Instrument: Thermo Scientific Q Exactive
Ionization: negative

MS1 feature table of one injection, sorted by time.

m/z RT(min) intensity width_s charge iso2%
276.061 8.73 2.0e5 10 - -
146.082 8.73 5.1e5 10 - -
256.077 8.73 5.0e5 11 1 -
459.195 8.73 1.3e5 7 - -
346.015 8.73 9.6e4 11 - -
115.076 8.74 2.5e5 20 - -
101.060 8.75 2.7e5 2 1 -
303.029 8.76 5.4e5 10 1 6
322.077 8.76 3.0e5 12 - -
201.124 8.77 1.7e5 9 - -
218.003 8.78 2.4e5 5 - -
267.073 8.78 1.6e5 30 - -
267.094 8.79 5.9e5 9 1 -
144.103 8.79 1.4e5 7 - -
160.842 8.80 2.9e5 1 - -
101.060 8.81 2.8e5 22 - -
181.073 8.81 1.0e5 9 - -
194.045 8.86 1.7e5 11 1 -
199.037 8.87 1.5e5 10 - -
225.064 8.89 9.9e4 20 - -
140.963 8.90 8.8e4 10 - -
164.137 8.91 4.6e5 7 - -
164.002 8.94 3.6e5 2 - -
72.009 8.94 7.8e4 3 - -
156.990 8.95 3.6e5 92 - -
285.085 8.95 1.6e5 24 - -
261.041 8.95 8.8e4 17 - -
130.136 8.96 1.5e5 3 - -
242.150 8.96 1.2e5 8 - -
106.041 8.96 8.0e4 3 - -
119.035 8.98 1.9e5 15 - -
288.060 8.98 9.3e4 19 - -
72.009 8.98 7.6e4 2 - -
116.050 8.98 2.2e5 26 - -
141.070 8.98 8.9e4 6 - -
164.004 8.99 6.5e5 11 - -
119.035 8.99 2.1e5 2 - -
139.015 8.99 8.2e4 9 - -
158.061 9.00 1.8e5 23 - -
72.009 9.01 7.8e4 2 - -
191.019 9.03 8.5e4 47 - -
130.039 9.03 4.8e5 3 - -
119.035 9.03 2.2e5 2 - -
72.009 9.03 8.4e4 3 - -
308.055 9.03 7.6e4 42 - -
164.138 9.04 6.7e5 6 - -
227.067 9.04 8.1e4 13 - -
437.213 9.04 7.5e4 6 - -
249.098 9.05 9.6e4 8 - -
123.902 9.05 7.5e4 44 - -
165.068 9.06 2.3e5 25 - -
148.048 9.06 2.3e5 24 - -
246.074 9.07 6.7e5 30 1 -
351.132 9.07 1.4e5 16 - -
130.040 9.07 5.4e5 3 1 -
166.075 9.07 2.0e5 25 - -
306.083 9.07 1.3e5 26 - -
222.030 9.07 1.0e5 23 - -
118.066 9.07 8.4e4 25 - -
260.059 9.08 2.4e5 29 - -
260.023 9.08 1.5e5 8 - -
140.962 9.08 7.9e4 5 - -
130.134 9.09 5.7e5 2 - -
117.019 9.09 2.3e5 41 - -
249.049 9.09 1.4e5 22 - -
88.040 9.09 7.9e4 14 - -
93.046 9.09 2.5e5 8 - -
271.047 9.09 2.2e5 14 - -
537.664 9.09 9.4e4 9 1 -
141.070 9.09 9.2e4 18 - -
119.035 9.10 2.8e5 5 - -
115.076 9.10 2.5e5 5 1 -
130.135 9.11 6.5e5 5 - -
164.139 9.11 5.9e5 5 1 -
167.013 9.11 8.4e4 9 - -
105.989 9.11 5.9e5 129 - -
137.035 9.11 4.3e5 8 - -
119.050 9.11 1.1e5 24 - -
164.137 9.12 4.4e5 7 - -
119.035 9.13 2.7e5 3 - -
204.064 9.13 1.2e5 26 - -
130.051 9.14 3.6e5 9 - -
215.103 9.14 1.4e5 9 - -
208.934 9.14 9.2e4 23 - -
332.144 9.14 8.5e4 7 - -
180.980 9.14 7.4e4 10 - -
130.038 9.15 4.6e5 4 - -
140.962 9.16 8.6e4 6 - -
74.024 9.17 1.6e5 16 - -
119.035 9.20 2.6e5 2 - -
116.035 9.21 6.1e5 10 1 -
130.132 9.21 3.0e5 2 - -
232.068 9.23 3.7e5 20 - -
235.953 9.23 3.1e5 21 - -
119.035 9.23 3.0e5 11 - -
302.106 9.23 2.0e5 17 - -
525.664 9.23 1.2e5 13 - -
167.065 9.23 7.5e4 14 - -
350.084 9.23 2.0e5 8 - -
419.667 9.23 1.5e5 11 2 -
